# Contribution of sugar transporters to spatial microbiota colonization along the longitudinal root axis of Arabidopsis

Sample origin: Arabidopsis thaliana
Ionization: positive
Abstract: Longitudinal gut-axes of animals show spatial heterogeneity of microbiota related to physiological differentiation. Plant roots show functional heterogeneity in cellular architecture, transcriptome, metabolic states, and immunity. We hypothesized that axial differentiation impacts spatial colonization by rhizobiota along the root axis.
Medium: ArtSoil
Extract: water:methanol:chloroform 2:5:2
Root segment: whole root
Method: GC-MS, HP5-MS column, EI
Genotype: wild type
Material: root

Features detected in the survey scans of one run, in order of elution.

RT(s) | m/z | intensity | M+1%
1390 | 97.100 | 6.8e3 | 10
1390 | 146.105 | 5.6e3 | -
1390 | 157.098 | 5.5e3 | -
1390 | 177.161 | 5.1e3 | 19
1390 | 341.314 | 4.9e3 | -
1390 | 259.238 | 4.7e3 | -
1390 | 189.161 | 4.7e3 | 22
1390 | 85.100 | 4.4e3 | -
1390 | 185.130 | 4.1e3 | -
1390 | 134.105 | 3.9e3 | -
1390 | 108.090 | 3.7e3 | -
1390 | 229.192 | 3.7e3 | -
1390 | 340.307 | 3.6e3 | -
1390 | 260.244 | 3.3e3 | -
1390 | 187.145 | 3.1e3 | -
1390 | 367.331 | 3.0e4 | 28
1390 | 119.083 | 1.8e4 | -
1390 | 91.053 | 1.8e4 | -
1390 | 147.110 | 1.7e4 | -
1390 | 342.323 | 1.5e4 | -
1390 | 133.099 | 1.4e4 | -
1390 | 93.068 | 1.4e4 | -
1390 | 159.114 | 1.4e4 | -
1390 | 131.082 | 1.3e4 | -
1390 | 163.146 | 1.1e4 | 14
1390 | 143.084 | 1.1e4 | -
1390 | 457.381 | 1.0e4 | 40
1390 | 149.130 | 9.5e3 | 14
1390 | 173.130 | 7.9e3 | -
1390 | 71.084 | 6.9e3 | -
1390 | 83.084 | 6.9e3 | -
1390 | 155.085 | 5.7e3 | -
1390 | 215.176 | 5.2e3 | -
1390 | 201.160 | 4.6e3 | 24
1390 | 111.115 | 4.4e3 | -
1390 | 199.145 | 4.4e3 | -
1390 | 171.114 | 4.2e3 | -
1390 | 132.089 | 4.1e3 | -
1390 | 315.301 | 4.1e3 | 27
1390 | 106.074 | 4.1e3 | -
1390 | 162.136 | 3.7e3 | -
1390 | 137.130 | 3.6e3 | 16
1390 | 144.090 | 3.4e3 | -
1390 | 122.104 | 3.3e3 | -
1390 | 354.323 | 3.2e3 | 35
1390 | 227.177 | 3.2e3 | -
1390 | 289.285 | 3.1e3 | 33
1390 | 69.069 | 8.5e3 | -
1390 | 148.119 | 5.1e3 | -
1390 | 247.238 | 3.6e3 | -
1390 | 158.105 | 3.2e3 | -
1391 | 327.028 | 9.4e3 | -
1391 | 255.015 | 3.4e3 | 23
1392 | 258.115 | 1.7e4 | 26
1392 | 217.097 | 1.3e4 | -
1392 | 257.107 | 1.2e4 | -
1392 | 159.066 | 6.1e3 | 19
1392 | 243.101 | 5.0e3 | -
1392 | 362.162 | 3.7e3 | -
1392 | 232.112 | 8.6e3 | -
1392 | 361.164 | 8.0e3 | -
1392 | 191.088 | 3.7e3 | -
1392 | 218.101 | 3.2e3 | -
1393 | 197.075 | 3.3e3 | -
1394 | 328.025 | 3.3e3 | -
1394 | 131.034 | 4.0e3 | -
1399 | 218.110 | 4.2e3 | -
1400 | 191.087 | 3.3e3 | -
1401 | 192.993 | 4.7e3 | -
1401 | 131.035 | 4.1e3 | -
1401 | 343.028 | 3.9e3 | -
1401 | 328.028 | 3.8e3 | -
1401 | 161.130 | 2.4e4 | 18
1401 | 185.130 | 1.4e4 | -
1401 | 281.222 | 1.3e4 | -
1401 | 201.161 | 1.1e4 | -
1401 | 283.236 | 1.0e4 | 27
1401 | 267.208 | 1.0e4 | 30
1401 | 189.161 | 9.8e3 | 24
1401 | 197.129 | 9.6e3 | -
1401 | 132.090 | 9.4e3 | -
1401 | 214.167 | 9.0e3 | -
1401 | 144.090 | 8.2e3 | -
1401 | 172.121 | 7.2e3 | -
1401 | 225.161 | 6.9e3 | -
1401 | 217.191 | 6.5e3 | -
1401 | 342.233 | 6.1e3 | -
1401 | 226.168 | 5.2e3 | -
1401 | 122.105 | 4.9e3 | -
1401 | 156.090 | 4.6e3 | -
1401 | 80.057 | 4.5e3 | -
1401 | 371.272 | 4.2e3 | -
1401 | 196.124 | 4.2e3 | -
1401 | 142.076 | 3.9e3 | -
1401 | 331.238 | 3.7e3 | 36
1401 | 177.162 | 3.4e3 | -
1401 | 181.100 | 3.2e3 | -
1401 | 213.161 | 3.1e4 | -
1401 | 131.083 | 3.1e4 | -
1401 | 351.301 | 3.0e4 | -
